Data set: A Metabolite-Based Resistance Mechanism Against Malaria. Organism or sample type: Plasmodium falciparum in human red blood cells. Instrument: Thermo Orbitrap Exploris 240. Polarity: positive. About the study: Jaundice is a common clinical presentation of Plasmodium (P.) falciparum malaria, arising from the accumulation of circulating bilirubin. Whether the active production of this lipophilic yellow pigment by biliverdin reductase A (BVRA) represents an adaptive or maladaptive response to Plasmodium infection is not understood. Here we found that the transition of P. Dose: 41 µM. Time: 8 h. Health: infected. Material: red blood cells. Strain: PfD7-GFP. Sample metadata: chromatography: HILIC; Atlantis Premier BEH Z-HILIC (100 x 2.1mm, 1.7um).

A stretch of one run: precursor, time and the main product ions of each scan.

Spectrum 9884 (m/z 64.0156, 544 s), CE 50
m/z | Abund
44.7420 | 902
59.7308 | 999
62.1245 | 953

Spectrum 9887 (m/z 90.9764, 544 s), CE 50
m/z | Abund
42.1335 | 324
44.0496 | 468
45.0529 | 999
56.5406 | 364
76.4781 | 409

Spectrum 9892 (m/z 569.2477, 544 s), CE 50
m/z | Abund
100.9190 | 819
169.1671 | 672
176.0417 | 999
202.8901 | 666

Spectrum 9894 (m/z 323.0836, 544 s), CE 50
m/z | Abund
106.9015 | 867
126.0656 | 806
139.0958 | 999
144.1731 | 838
276.2093 | 821

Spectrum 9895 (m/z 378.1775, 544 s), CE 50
m/z | Abund
108.1520 | 393
247.1086 | 999
336.5157 | 397

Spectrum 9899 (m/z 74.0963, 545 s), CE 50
m/z | Abund
46.0650 | 114
74.0964 | 999

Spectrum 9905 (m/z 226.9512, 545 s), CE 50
m/z | Abund
70.9729 | 232
90.9768 | 999

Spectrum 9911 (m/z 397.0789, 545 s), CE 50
m/z | Abund
72.7708 | 584
115.5781 | 652
176.0413 | 999
215.2824 | 619

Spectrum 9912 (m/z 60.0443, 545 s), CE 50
m/z | Abund
42.0339 | 19
43.0178 | 383
49.9553 | 11
58.5142 | 12
60.0444 | 999

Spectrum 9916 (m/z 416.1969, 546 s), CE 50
m/z | Abund
70.1719 | 764
81.5818 | 925
113.1166 | 814
124.5168 | 925
290.9932 | 999
313.1811 | 871

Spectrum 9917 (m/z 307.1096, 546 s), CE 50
m/z | Abund
86.9933 | 148
134.0194 | 597
140.1150 | 125
176.0404 | 999

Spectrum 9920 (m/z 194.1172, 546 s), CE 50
m/z | Abund
58.0651 | 343
107.0495 | 258
135.0439 | 999
194.1179 | 521

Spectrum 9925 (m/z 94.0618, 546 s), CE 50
m/z | Abund
44.7262 | 68
47.0532 | 999
60.0360 | 85

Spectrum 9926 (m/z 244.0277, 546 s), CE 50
m/z | Abund
51.8012 | 362
55.8685 | 474
139.3363 | 433
176.0401 | 999
219.9143 | 400

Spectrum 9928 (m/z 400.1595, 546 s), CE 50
m/z | Abund
50.0727 | 210
52.7624 | 200
57.4330 | 207
58.0639 | 172
66.6205 | 173
73.5908 | 215
100.7776 | 182
112.6200 | 170
117.5887 | 176
121.2697 | 191
247.1088 | 999

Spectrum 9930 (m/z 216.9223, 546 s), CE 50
m/z | Abund
70.0651 | 882
75.9229 | 493
80.9480 | 999
162.2047 | 483

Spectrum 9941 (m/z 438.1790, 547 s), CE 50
m/z | Abund
50.1857 | 818
65.2381 | 953
94.4530 | 922
129.7001 | 845
133.5939 | 739
138.7617 | 765
147.1503 | 842
176.9104 | 773
230.2774 | 999

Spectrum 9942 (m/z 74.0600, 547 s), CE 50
m/z | Abund
46.0651 | 999
74.0603 | 71

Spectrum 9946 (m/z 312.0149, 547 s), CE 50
m/z | Abund
95.0819 | 999
101.4538 | 945
150.4378 | 959

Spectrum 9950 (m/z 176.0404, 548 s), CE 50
m/z | Abund
46.1115 | 570
55.6604 | 578
70.7733 | 470
72.2939 | 511
119.5951 | 550
134.0181 | 999
138.3468 | 436
154.6362 | 449

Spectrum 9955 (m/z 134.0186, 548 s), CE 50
m/z | Abund
44.0496 | 394
72.0808 | 999
79.0107 | 357
92.0591 | 360
97.8626 | 318

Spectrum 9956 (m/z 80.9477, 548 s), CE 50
m/z | Abund
47.8406 | 999

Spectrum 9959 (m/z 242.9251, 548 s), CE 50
m/z | Abund
78.5492 | 866
197.1671 | 999

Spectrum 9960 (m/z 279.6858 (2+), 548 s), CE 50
m/z | Abund
158.6696 | 617
206.1537 | 999
412.0822 | 880

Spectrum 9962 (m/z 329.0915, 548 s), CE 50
m/z | Abund
66.6634 | 880
95.3453 | 955
103.2627 | 905
198.9320 | 999
262.6296 | 981
316.6487 | 984

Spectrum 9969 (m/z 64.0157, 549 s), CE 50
m/z | Abund
42.8965 | 999

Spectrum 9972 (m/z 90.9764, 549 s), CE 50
m/z | Abund
43.4551 | 675
45.0528 | 999
64.6248 | 601
70.4613 | 701

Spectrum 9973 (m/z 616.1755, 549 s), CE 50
m/z | Abund
483.1281 | 136
497.1413 | 554
498.1490 | 663
557.1653 | 714
616.1758 | 999

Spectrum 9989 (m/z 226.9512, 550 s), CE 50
m/z | Abund
55.3600 | 281
67.6249 | 265
71.2111 | 273
90.9768 | 999
201.9459 | 254

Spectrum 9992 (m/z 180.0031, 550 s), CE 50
m/z | Abund
46.6110 | 952
47.7996 | 942
59.5077 | 763
70.5380 | 938
72.1912 | 933
100.7498 | 817
118.4459 | 999
118.7871 | 947
156.1173 | 907

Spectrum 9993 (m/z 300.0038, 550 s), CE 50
m/z | Abund
54.9966 | 266
95.0364 | 271
120.0039 | 461
164.0295 | 999

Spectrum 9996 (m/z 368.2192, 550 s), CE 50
m/z | Abund
51.2587 | 867
58.4335 | 975
80.9387 | 899
99.8719 | 899
102.7731 | 964
120.7852 | 999
213.8114 | 889

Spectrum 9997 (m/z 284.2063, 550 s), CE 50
m/z | Abund
50.9177 | 656
93.6083 | 999

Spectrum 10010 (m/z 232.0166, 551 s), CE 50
m/z | Abund
57.6620 | 999
58.8546 | 812
68.2396 | 947
71.2373 | 802
73.2281 | 728
78.3192 | 749
114.4903 | 928
164.0300 | 965
177.1904 | 846

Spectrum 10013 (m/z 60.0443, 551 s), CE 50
m/z | Abund
42.0338 | 22
43.0178 | 331
60.0444 | 999

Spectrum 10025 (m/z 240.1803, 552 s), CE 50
m/z | Abund
52.1525 | 999
94.3431 | 884

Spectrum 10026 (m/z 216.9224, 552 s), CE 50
m/z | Abund
70.0651 | 999
80.9480 | 654
123.1524 | 339
128.8688 | 343
150.1638 | 341
203.0797 | 362

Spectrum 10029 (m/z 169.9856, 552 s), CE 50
m/z | Abund
41.4824 | 779
77.4093 | 999
83.1954 | 834

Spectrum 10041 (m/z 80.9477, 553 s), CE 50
m/z | Abund
43.7040 | 488
53.2048 | 503
54.0339 | 562
64.8409 | 546
80.9480 | 999

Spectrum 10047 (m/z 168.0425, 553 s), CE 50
m/z | Abund
40.9322 | 485
44.7093 | 489
62.9817 | 999
108.4034 | 633
122.0107 | 673
122.4975 | 531

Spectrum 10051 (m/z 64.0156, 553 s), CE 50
m/z | Abund
40.2073 | 969
40.7864 | 837
40.9237 | 802
41.6992 | 902
43.0693 | 730
43.8049 | 764
43.9579 | 789
44.7991 | 779
48.5835 | 835
49.8377 | 819
50.7192 | 807
54.3340 | 845
54.8534 | 815
55.0963 | 999
56.1566 | 940
56.4064 | 812
60.8179 | 927
62.0033 | 837

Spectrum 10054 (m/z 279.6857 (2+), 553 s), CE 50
m/z | Abund
60.0809 | 248
65.6253 | 177
70.0653 | 210
84.0812 | 236
138.0924 | 223
144.2199 | 253
155.2105 | 201
182.7562 | 229
183.1489 | 279
206.1528 | 478
223.7486 | 191
228.4299 | 291
279.6864 | 999
306.2164 | 245
345.7646 | 197

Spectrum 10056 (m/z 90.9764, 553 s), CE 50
m/z | Abund
41.0588 | 999
61.8217 | 973
85.0052 | 892

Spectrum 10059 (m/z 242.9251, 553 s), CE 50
m/z | Abund
53.1244 | 891
63.4598 | 899
76.8052 | 928
98.8864 | 968
199.7633 | 999

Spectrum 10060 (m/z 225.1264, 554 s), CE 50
m/z | Abund
51.0851 | 661
52.7159 | 612
58.0651 | 999
61.5623 | 679
71.0357 | 789
91.1936 | 829
97.8191 | 741
106.3245 | 844
133.6947 | 804
225.1292 | 723

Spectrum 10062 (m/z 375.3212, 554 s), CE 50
m/z | Abund
50.6962 | 999
52.6286 | 836
106.2635 | 737

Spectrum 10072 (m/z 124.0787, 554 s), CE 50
m/z | Abund
59.0595 | 756
77.0701 | 999
88.0408 | 75
106.0684 | 240
124.0774 | 222

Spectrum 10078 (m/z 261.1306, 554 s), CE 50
m/z | Abund
52.3658 | 595
53.9404 | 565
54.2663 | 491
93.2916 | 649
94.6351 | 498
143.1254 | 587
261.1323 | 999

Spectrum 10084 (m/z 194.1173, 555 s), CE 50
m/z | Abund
58.0652 | 290
107.0492 | 230
135.0439 | 999
146.1429 | 96
194.1177 | 599

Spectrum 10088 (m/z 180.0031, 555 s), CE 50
m/z | Abund
44.5505 | 860
56.1988 | 818
57.1958 | 781
94.1080 | 916
115.1719 | 999
141.8092 | 743

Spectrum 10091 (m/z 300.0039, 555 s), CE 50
m/z | Abund
62.9817 | 350
76.4541 | 333
124.9494 | 343
164.0293 | 999
185.5494 | 285

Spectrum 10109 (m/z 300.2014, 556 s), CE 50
m/z | Abund
164.0298 | 999
178.7289 | 270
263.7110 | 266
273.7836 | 297

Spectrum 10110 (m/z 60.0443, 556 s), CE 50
m/z | Abund
40.4637 | 11
42.0339 | 23
43.0178 | 378
60.0443 | 999

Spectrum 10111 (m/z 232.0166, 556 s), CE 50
m/z | Abund
66.5260 | 846
66.5690 | 810
119.8331 | 830
129.0895 | 991
164.0293 | 999

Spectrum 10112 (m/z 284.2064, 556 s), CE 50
m/z | Abund
71.7639 | 931
123.7702 | 805
141.4849 | 852
192.1654 | 973
226.3370 | 999

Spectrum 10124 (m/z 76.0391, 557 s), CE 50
m/z | Abund
49.9349 | 999

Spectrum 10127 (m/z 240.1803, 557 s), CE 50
m/z | Abund
55.3251 | 790
67.1054 | 728
100.0521 | 825
109.6696 | 999
135.0337 | 931
229.1723 | 805

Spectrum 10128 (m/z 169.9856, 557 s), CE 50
m/z | Abund
40.6131 | 999
44.3157 | 859
125.2340 | 935
135.6617 | 859

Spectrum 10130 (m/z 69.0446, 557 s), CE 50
m/z | Abund
45.9074 | 119
69.0447 | 999

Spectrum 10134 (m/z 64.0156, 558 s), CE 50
m/z | Abund
42.8584 | 779
43.2892 | 815
43.5210 | 754
44.4053 | 752
44.6293 | 795
47.7734 | 757
50.8857 | 774
51.2635 | 752
51.5605 | 798
54.1198 | 753
54.9395 | 826
54.9863 | 702
57.8583 | 763
58.6402 | 822
58.9587 | 999
59.7572 | 800
60.1365 | 855
62.1377 | 783

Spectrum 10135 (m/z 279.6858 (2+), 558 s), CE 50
m/z | Abund
60.0807 | 126
61.5778 | 107
70.0654 | 148
84.0813 | 269
94.2768 | 125
120.0811 | 254
160.2560 | 106
183.1493 | 201
206.1521 | 442
250.3830 | 120
279.6858 | 999
291.0480 | 116
306.2192 | 293
400.3994 | 121

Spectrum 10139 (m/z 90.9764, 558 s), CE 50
m/z | Abund
44.2892 | 888
61.4816 | 901
66.1724 | 999
66.4362 | 846
76.3570 | 814
82.4578 | 966

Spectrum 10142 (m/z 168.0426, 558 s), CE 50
m/z | Abund
40.6941 | 934
54.5540 | 999
59.6329 | 841
65.1428 | 850
76.7009 | 890
123.9927 | 907
129.8688 | 968

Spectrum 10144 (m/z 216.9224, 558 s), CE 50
m/z | Abund
70.0652 | 999
80.9480 | 618
85.0960 | 277
98.0034 | 299
161.0670 | 284

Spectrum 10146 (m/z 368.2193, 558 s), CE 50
m/z | Abund
154.1450 | 925
188.8134 | 875
215.1534 | 989
315.8529 | 999

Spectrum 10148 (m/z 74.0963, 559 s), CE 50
m/z | Abund
46.0651 | 109
74.0964 | 999

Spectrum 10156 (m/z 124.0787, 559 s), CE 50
m/z | Abund
41.0080 | 336
59.0596 | 901
77.0702 | 999
80.0494 | 304
93.9532 | 366
110.0195 | 291
112.0569 | 294
124.0760 | 343

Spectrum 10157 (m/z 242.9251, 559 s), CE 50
m/z | Abund
71.7614 | 999
77.1675 | 838
88.9389 | 696
92.0717 | 840
135.9699 | 826
185.3859 | 858
216.3001 | 816

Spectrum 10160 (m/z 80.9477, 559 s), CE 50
m/z | Abund
70.0597 | 838
80.9475 | 999

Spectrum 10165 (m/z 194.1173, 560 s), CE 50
m/z | Abund
58.0652 | 284
107.0489 | 193
135.0441 | 999
194.1183 | 547

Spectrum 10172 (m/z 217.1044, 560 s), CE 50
m/z | Abund
67.9781 | 337
70.0652 | 805
76.9091 | 364
80.9480 | 999
171.7993 | 359
217.1051 | 762

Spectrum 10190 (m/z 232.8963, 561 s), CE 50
m/z | Abund
87.0606 | 762
94.0520 | 709
96.9221 | 999
145.0383 | 905

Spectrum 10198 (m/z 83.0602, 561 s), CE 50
m/z | Abund
42.0338 | 999
83.0601 | 354

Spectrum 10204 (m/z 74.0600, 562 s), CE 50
m/z | Abund
46.0651 | 999
74.0603 | 71
